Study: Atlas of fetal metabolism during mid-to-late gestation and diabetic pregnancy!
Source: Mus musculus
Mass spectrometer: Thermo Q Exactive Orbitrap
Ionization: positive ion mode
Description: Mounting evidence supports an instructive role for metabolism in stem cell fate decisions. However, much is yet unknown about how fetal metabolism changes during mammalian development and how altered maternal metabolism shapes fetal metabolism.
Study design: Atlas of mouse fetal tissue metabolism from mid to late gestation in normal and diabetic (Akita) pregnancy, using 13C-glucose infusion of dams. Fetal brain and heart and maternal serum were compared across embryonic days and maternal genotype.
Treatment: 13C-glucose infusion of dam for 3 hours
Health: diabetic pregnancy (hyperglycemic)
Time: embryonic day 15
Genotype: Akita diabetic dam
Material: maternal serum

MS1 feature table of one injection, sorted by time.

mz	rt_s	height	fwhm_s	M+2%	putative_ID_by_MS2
532.3530	82	2.3e6	12	-
590.3582	82	1.7e6	9	-
509.2770	82	6.1e5	12	-
672.3397	85	1.2e6	17	-
363.2359	85	1.1e6	15	-
973.5827	85	1.0e6	12	-
990.6106	85	8.2e5	12	-
504.2833	85	8.1e5	12	-
384.5804	85	7.1e5	15	-
504.0227	85	5.6e5	12	-
504.3218	88	1.3e8	17	5
654.3292	88	6.3e7	12	8
637.3008	88	4.2e6	14	-
72.7027	88	3.7e6	12	-
487.2948	88	3.4e6	20	-
256.8495	88	3.2e6	14	-
389.2520	88	2.7e6	12	-
351.2418	88	2.6e6	12	-
441.7860	88	1.9e6	20	-
294.8598	88	1.9e6	12	-
638.3338	88	1.5e6	17	-
429.3708	88	1.3e6	17	-
72.8142	88	1.2e6	12	-
334.7281	88	1.2e6	12	-
904.5868	88	1.2e6	17	-
445.6344	88	9.8e5	14	-
334.4774	88	8.7e5	14	-
801.5493	88	8.1e5	12	-
540.4241	88	7.3e5	20	-
434.7783	88	7.0e5	20	-
483.6453	88	6.7e5	14	-
328.1986	88	5.5e5	12	-
806.5660	91	2.4e7	19	19	PC 38:6, C46H80NO8P [M+H]+
768.5657	91	1.2e7	17	14
918.5734	91	1.1e7	17	19
782.5666	91	8.4e6	22	19
834.5972	91	6.2e6	19	17
810.5976	91	5.1e6	19	13	PC 38:4, C46H84NO8P [M+H]+
384.7704	91	4.5e6	22	-
300.1975	91	2.5e6	11	-
526.3590	91	1.3e6	17	-
226.1792	91	1.3e6	19	-
89.6178	91	1.3e6	14	-
583.3752	91	1.3e6	19	-
832.5817	91	9.5e5	19	-
383.7628	91	7.2e5	14	-
780.5511	91	6.7e5	19	-
89.7293	91	5.7e5	17	-
724.9631	91	5.6e5	14	-
102.0630	91	5.6e5	17	-
85.3956	91	5.4e5	19	-
902.5791	91	5.2e5	14	-
804.5503	91	5.1e5	14	-
758.5662	94	9.9e6	22	18	PC 34:2, C42H80NO8P [M+H]+
282.4062	94	3.9e6	22	-
766.5503	94	3.8e6	22	-
466.1736	94	3.3e6	19	-
916.5575	94	2.6e6	22	-
451.1624	94	2.6e6	19	-
786.5979	94	2.5e6	25	16
591.5793	94	1.8e6	22	-
282.2477	94	1.6e6	16	-
756.5504	94	1.2e6	19	-
293.1896	94	1.1e6	17	-
816.5501	94	8.6e5	22	-
625.5128	94	6.3e5	25	-
84.2845	94	6.0e5	17	-
525.3520	94	5.0e5	11	-
282.2777	96	7.0e8	27	2
563.5486	96	3.7e8	27	8
561.5332	96	1.4e8	25	-
299.3043	96	3.6e7	27	2	C18H39N2O+
170.1169	96	1.9e7	25	-
347.2889	96	1.0e7	27	-
188.1275	96	1.0e7	27	-	C9H18NO3+
611.5334	96	7.4e6	25	11
153.0905	96	5.4e6	27	-
284.2934	96	5.1e6	33	-
468.1893	96	4.3e6	19	-
280.2138	96	3.3e6	13	51
609.5178	96	3.3e6	22	-
330.2623	96	3.0e6	27	-
142.1222	96	2.7e6	24	-
280.2778	96	2.6e6	19	-
109.1012	96	2.5e6	30	-
280.3827	96	2.2e6	27	-
563.1956	96	2.0e6	25	-
125.0958	96	1.8e6	25	-
182.1534	96	1.8e6	30	-
310.3089	96	1.7e6	27	-
198.1846	96	1.3e6	27	-
70.5688	96	1.3e6	27	-
107.0856	96	1.3e6	25	-
341.2422	96	1.2e6	24	-
247.2411	96	1.2e6	25	-
152.1064	96	9.6e5	22	-
785.5640	96	8.8e5	16	-
308.2934	96	8.7e5	27	-
362.7573	96	8.5e5	24	-
280.2371	96	7.5e5	22	-
140.8854	96	7.0e5	27	-
416.2265	96	6.2e5	19	-
280.2261	96	6.1e5	16	-
966.5576	96	5.1e5	22	-
211.1559	96	5.1e5	27	-
304.1743	96	4.9e5	27	-
564.8977	96	4.7e5	22	-
280.2623	99	5.1e8	24	1
296.2571	99	4.3e7	22	2	C18H34NO2+
297.2887	99	4.3e7	27	2
298.2727	99	2.6e7	22	1
537.5334	99	2.0e7	24	7	C34H69N2O2+
559.5177	99	1.8e7	22	-
263.2359	99	1.5e7	27	3	C18H31O+
256.2624	99	1.4e7	27	-
404.2178	99	5.9e6	22	30
387.1915	99	4.9e6	22	9
282.3311	99	4.8e6	16	-
535.5179	99	4.0e6	24	-
243.1820	99	3.7e6	27	-
579.5436	99	3.0e6	19	-
135.0800	99	2.8e6	25	-
245.2254	99	2.6e6	27	-
210.1481	99	1.8e6	30	-
345.2732	99	1.6e6	25	-
557.5022	99	1.5e6	22	-
668.4625	99	1.4e6	16	-
267.1216	99	1.0e6	24	-
70.0649	99	9.9e5	24	-
764.5336	99	9.5e5	19	-
607.5018	99	9.3e5	19	-
627.5274	99	9.2e5	19	-
593.5223	99	8.7e5	19	-
315.2992	99	8.0e5	16	-
561.1825	99	7.9e5	24	-
564.7032	99	7.3e5	16	-
278.1241	99	7.0e5	19	-
212.2001	99	6.5e5	33	-
341.3148	99	6.5e5	24	-
224.2001	99	6.4e5	27	-
81.0693	99	6.4e5	24	-
149.1320	99	5.6e5	22	-
279.2309	99	5.5e5	24	-
599.3884	99	5.4e5	25	-
179.1787	99	5.1e5	24	-
193.1217	99	4.8e5	30	-
128.1066	99	4.7e5	24	-
278.2470	102	9.0e7	22	4
404.2053	102	4.5e7	24	4	C22H30NO6+
387.1785	102	1.3e7	24	4
294.2415	102	1.1e7	24	-
568.3373	102	7.2e6	24	8	LPC 22:6, C30H50NO7P [M+H]+
312.2518	102	5.5e6	22	-
314.2675	102	4.8e6	19	-
420.1999	102	3.9e6	22	-
310.2362	102	3.9e6	22	-
295.2732	102	3.4e6	22	-
265.2515	102	3.4e6	30	-
270.2418	102	2.7e6	19	-
292.2257	102	2.6e6	19	-
280.3895	102	2.5e6	22	-
403.1736	102	2.4e6	22	-
595.5386	102	2.3e6	19	-
577.5281	102	2.0e6	16	-
261.2202	102	1.8e6	24	-
509.5019	102	1.8e6	22	-
316.2105	102	1.7e6	16	-
357.2368	102	1.6e6	19	-
228.2314	102	1.6e6	22	-
308.2206	102	1.2e6	22	-
280.2830	102	1.2e6	19	-
282.2203	102	1.2e6	11	-
320.2546	102	1.2e6	24	-
334.2491	102	1.1e6	19	-
171.1009	102	1.1e6	30	-
282.3401	102	1.1e6	16	-
526.2910	102	1.0e6	24	-
485.3563	102	9.8e5	24	-
575.5117	102	9.6e5	22	-
184.1690	102	9.4e5	30	-
300.2885	102	9.3e5	22	-
83.0849	102	8.4e5	19	-
395.2987	102	8.2e5	16	-
326.2311	102	8.1e5	19	-
123.1165	102	7.4e5	22	-
272.1847	102	7.2e5	22	-
730.4168	102	6.1e5	16	-
72.0440	102	5.9e5	27	-
111.0803	102	5.8e5	27	-
452.1659	102	5.7e5	25	-
91.2864	102	5.6e5	19	-
71.0851	102	5.4e5	24	-
359.2523	102	5.2e5	22	-
329.2787	102	4.9e5	19	-
434.1791	102	4.6e5	30	-
316.2832	104	7.9e6	19	-	C18H38NO3+
419.1682	104	6.7e6	19	-
283.1164	104	4.2e6	22	-
436.1947	104	3.9e6	19	-
200.2002	104	2.4e6	22	-
276.2314	104	2.1e6	22	-
328.2468	104	2.1e6	19	-
325.2471	104	1.7e6	19	-
228.1950	104	1.3e6	30	-
291.2418	104	7.2e5	19	-
196.1689	104	6.6e5	33	-
255.1582	104	6.2e5	14	-
210.1845	104	5.9e5	30	-
318.2389	104	5.8e5	16	-
496.3377	107	3.5e7	19	5	LPC 16:0, C24H50NO7P [M+H]+
524.3690	107	1.8e7	22	6	LPC 18:0, C26H54NO7P [M+H]+
520.3377	107	1.0e7	19	-	LPC 18:2, C26H50NO7P [M+H]+
258.2782	107	6.6e6	19	-
544.3377	107	6.2e6	22	-
163.1323	107	5.9e6	14	-
212.1638	107	3.1e6	19	-
202.1431	107	3.1e6	16	-
401.1580	107	2.8e6	19	-
522.3546	107	2.6e6	22	-
481.4709	107	2.1e6	19	-
180.1587	107	1.9e6	11	-
200.1638	107	1.2e6	19	-
242.1742	107	1.1e6	19	-
203.1383	107	1.1e6	16	-
454.2911	107	1.0e6	19	-
307.2366	107	9.3e5	16	-
282.3458	107	9.2e5	25	-
198.1481	107	9.2e5	27	-
228.1586	107	9.0e5	27	-
365.2995	107	8.4e5	16	-
282.3032	107	8.3e5	30	-
417.2763	107	6.6e5	14	-
280.2876	107	6.2e5	19	-
331.2659	107	6.1e5	24	-
400.3405	107	5.6e5	22	-
280.2007	107	5.2e5	14	-
518.3216	107	4.9e5	16	-
105.0699	107	4.7e5	11	-
230.2470	110	1.4e7	14	-
186.1482	110	2.2e6	14	-
309.2254	110	1.1e6	16	-
511.5180	110	7.7e5	19	-
482.3225	110	7.5e5	19	-
244.1899	110	7.5e5	16	-
494.3220	110	6.9e5	14	-
172.1326	112	3.6e7	33	-	C9H18NO2+
241.1900	112	8.4e6	11	-
155.1061	112	3.1e6	33	-
347.2200	112	2.0e6	37	-
363.2148	112	1.7e6	11	-
221.1690	112	1.4e6	34	-
171.1486	112	1.2e6	14	-
221.1638	112	8.3e5	11	-
628.4919	112	6.6e5	11	-
344.2265	112	4.9e5	8	-
190.1432	115	4.1e6	11	22
229.1901	115	3.6e6	11	-
158.1170	115	2.3e6	37	-
215.1744	115	1.8e6	8	-
292.2105	115	1.6e6	11	-
152.1275	115	1.5e6	14	-
345.2044	115	9.1e5	20	-
290.1946	115	8.1e5	11	-
136.1044	115	4.6e5	8	-
192.1587	118	1.3e9	11	-	Triisopropanolamine, C9H21NO3 [M+H]+
275.1411	118	1.5e7	8	-	C12H23N2O3S+
174.1482	118	1.2e7	17	-
256.1297	118	5.0e6	11	-
88.0750	118	4.9e6	8	-
302.1947	118	4.8e6	11	-
193.1560	118	3.1e6	11	-
156.1378	118	2.4e6	19	-
349.2356	118	9.4e5	31	-
380.2542	118	6.0e5	8	-
201.1589	121	9.8e7	17	-
184.1327	121	6.7e6	23	-
192.1497	121	3.6e6	23	-
192.2272	121	3.0e6	14	-
160.1326	121	2.9e6	29	-	C8H18NO2+
223.1408	121	2.3e6	11	-
247.1654	121	1.1e6	11	-
192.1942	121	1.0e6	14	-
218.1552	121	6.1e5	29	-
301.1268	121	5.2e5	23	-
200.1445	123	4.5e6	32	-
187.1435	123	2.0e6	29	-
199.1479	123	1.1e6	29	-
192.1969	123	5.6e5	38	-
114.0912	126	1.0e6	29	-
304.2595	126	8.5e5	29	-
192.1442	126	5.7e5	9	-
282.3126	126	5.5e5	14	-
302.2440	126	5.1e5	26	-
192.1909	129	1.0e6	9	-
198.0518	132	1.3e7	21	1	C5H13NO5P+
181.0254	132	7.8e6	24	-
151.0960	132	1.2e6	30	-
462.2959	132	9.7e5	15	-
168.1224	132	9.3e5	30	-
206.1380	132	8.2e5	36	-
118.0860	132	6.8e5	20	-
137.0804	132	6.4e5	47	-
327.3356	132	4.8e5	81	-
173.1280	135	5.3e5	30	-
222.0518	135	5.0e5	33	-
208.1536	141	1.8e6	43	-	C9H22NO4+
192.1318	141	1.1e6	12	-
194.0804	141	8.3e5	48	-
251.1017	141	5.4e5	55	-
247.1067	144	1.1e6	50	-
118.0861	144	1.0e6	116	-	C5H12NO2+
174.1119	144	4.6e5	98	-
202.1794	153	2.7e6	37	-
192.0903	153	6.2e5	16	-
123.0551	156	1.5e7	25	-	C6H6N2O [M+H]+
153.0653	163	9.4e6	35	-	C7H8N2O2 [M+H]+
148.0422	163	1.1e6	47	-	C5H10NO2S+
250.0925	166	8.8e5	31	-	C10H12N5O3+
180.0649	169	9.5e5	50	-
233.0912	169	6.5e5	37	-
309.3249	172	6.4e5	50	-
146.0265	175	6.8e5	44	-
232.1535	178	1.0e6	47	-
148.1327	178	5.7e5	37	-
281.2940	185	6.6e5	41	-
206.0804	197	1.2e6	41	-	Indolelactic acid, C11H11NO3 [M+H]+
134.0267	210	1.9e6	32	4
134.0597	210	1.6e6	19	-
220.1171	213	1.2e6	48	-	pantothenic acid, C9H17NO5 [M+H]+
218.1378	222	1.0e6	48	8
258.1688	229	4.7e5	20	-
166.0722	232	6.5e5	16	-
114.0661	236	1.9e7	32	-
192.0681	236	4.8e5	26	-
158.1170	239	7.3e6	35	-
141.0653	239	1.2e6	38	-	C6H9N2O2+
132.0652	239	1.0e6	42	2	C5H10NO3+
166.0856	245	5.1e7	19	-	C9H12NO2+
120.0805	245	6.2e6	22	-	C8H10N+
208.1172	245	6.5e5	32	10	C8H18NO5+
377.1722	245	5.8e5	25	5
294.1533	245	5.5e5	28	11
331.1636	245	5.3e5	16	-
144.1014	251	5.1e6	9	-	C7H14NO2+
88.0759	251	1.4e6	9	-
137.0803	254	5.5e6	22	1	C5H13O4+
154.1068	254	1.8e6	22	-
132.0653	254	7.2e5	22	-
88.0759	257	8.0e6	13	-
118.0861	261	7.0e5	9	-
137.0453	264	2.8e6	22	-
112.0505	264	1.5e6	22	-
228.0968	264	1.4e6	25	-
144.1013	267	2.0e7	28	-
171.1121	267	1.5e6	321	-	C8H15N2O2+
268.1391	267	1.3e6	28	-
132.1173	267	6.8e5	16	-
132.1415	267	6.7e5	12	-
132.1015	270	6.2e7	41	1
133.1048	270	4.5e6	41	-
209.0911	270	1.4e6	25	-	Kynurenine, C10H12N2O3 [M+H]+
234.0761	273	6.9e5	173	-
132.0844	273	6.1e5	25	-
76.0761	273	5.6e5	31	-
132.0620	273	5.3e5	19	-
204.0894	273	4.8e5	32	-
204.1222	276	5.7e7	35	1	C9H18NO4+
198.0866	276	1.1e6	35	-	N-Acetylhistidine, C8H11N3O3 [M+H]+
119.0894	276	5.9e5	9	-
121.0717	279	1.3e7	31	-
86.0967	279	2.1e6	28	-
132.1178	279	6.1e5	28	-
204.1529	279	5.1e5	25	-
118.0996	283	4.9e5	13	-
202.1179	286	5.4e5	35	-
132.0860	286	5.2e5	19	-
132.1421	286	5.0e5	29	-
86.0967	289	2.1e6	28	-
118.0530	289	5.4e5	29	-
118.0861	292	8.8e7	29	-
119.0894	292	4.9e6	29	2
192.1588	292	4.6e5	13	-
248.1481	295	1.8e6	32	2	CAR 4:0;O, C11H21NO5 [M+H]+
118.0817	295	7.3e5	29	-
118.1011	295	5.7e5	29	-
150.0578	298	2.0e7	28	4	Methionine, C5H11NO2S [M+H]+
133.0313	298	1.5e6	28	5
189.0862	298	1.5e6	35	11	Aceglutamide, C7H12N2O4 [M+H]+
86.0967	298	1.3e6	19	-
118.0726	298	8.6e5	22	-
118.0512	298	6.4e5	35	-
118.0904	298	5.9e5	32	-
118.0896	298	5.4e5	29	-
227.0781	301	9.9e5	19	-
118.1209	301	5.2e5	16	-
409.1850	305	1.8e6	16	3	C22H25N4O4+
205.0963	308	1.8e7	25	1	C11H13N2O2+
188.0699	308	7.1e6	25	1
134.1171	311	1.4e7	28	-	Diisopropanolamine, C6H15NO2 [M+H]+
416.1829	311	7.0e5	22	3
